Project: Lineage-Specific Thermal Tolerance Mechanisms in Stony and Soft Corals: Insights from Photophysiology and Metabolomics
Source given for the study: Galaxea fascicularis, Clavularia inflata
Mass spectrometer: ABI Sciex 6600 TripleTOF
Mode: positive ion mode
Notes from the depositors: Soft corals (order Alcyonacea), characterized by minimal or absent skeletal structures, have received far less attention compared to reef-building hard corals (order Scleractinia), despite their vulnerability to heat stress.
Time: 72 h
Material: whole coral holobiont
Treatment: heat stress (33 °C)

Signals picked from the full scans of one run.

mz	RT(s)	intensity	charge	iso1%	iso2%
704.837	371	2.3e6	-	-	-
1017.668	371	2.2e6	-	-	-
824.759	371	2.2e6	-	-	-
864.750	371	2.2e6	-	-	-
896.854	371	2.2e6	-	-	-
789.796	371	2.1e6	-	-	-
900.715	371	2.1e6	-	-	-
540.830	371	2.0e6	-	-	-
109.026	371	1.9e6	-	-	-
930.727	371	1.9e6	-	-	-
742.968	371	1.9e6	-	-	-
871.204	371	1.9e6	2	140	-
210.957	371	1.8e6	-	-	-
516.975	371	1.8e6	-	-	-
835.757	371	1.6e6	-	-	-
953.698	371	1.6e6	-	-	-
148.993	371	1.5e6	-	-	-
1070.652	371	1.5e6	-	-	-
1047.684	371	1.5e6	-	-	-
992.700	371	1.5e6	1	82	93
1100.668	371	1.5e6	-	-	-
553.313	371	1.4e6	-	-	-
962.826	371	1.4e6	-	-	-
818.222	371	1.4e6	2	111	-
614.812	371	1.4e6	-	-	-
709.784	371	1.4e6	-	-	-
647.296	371	1.4e6	-	-	-
860.214	371	1.3e6	-	-	-
493.013	371	1.3e6	-	-	-
1007.667	371	1.3e6	-	-	-
276.914	371	1.3e6	-	-	-
944.190	371	1.2e6	2	69	-
977.168	371	1.2e6	-	-	-
548.915	371	1.2e6	-	-	-
872.707	371	9.9e5	-	-	-
74.322	371	9.4e5	-	-	-
426.988	371	9.2e5	-	-	-
302.905	371	9.0e5	-	-	-
318.936	371	8.0e5	-	-	-
674.806	372	1.1e7	1	42	14
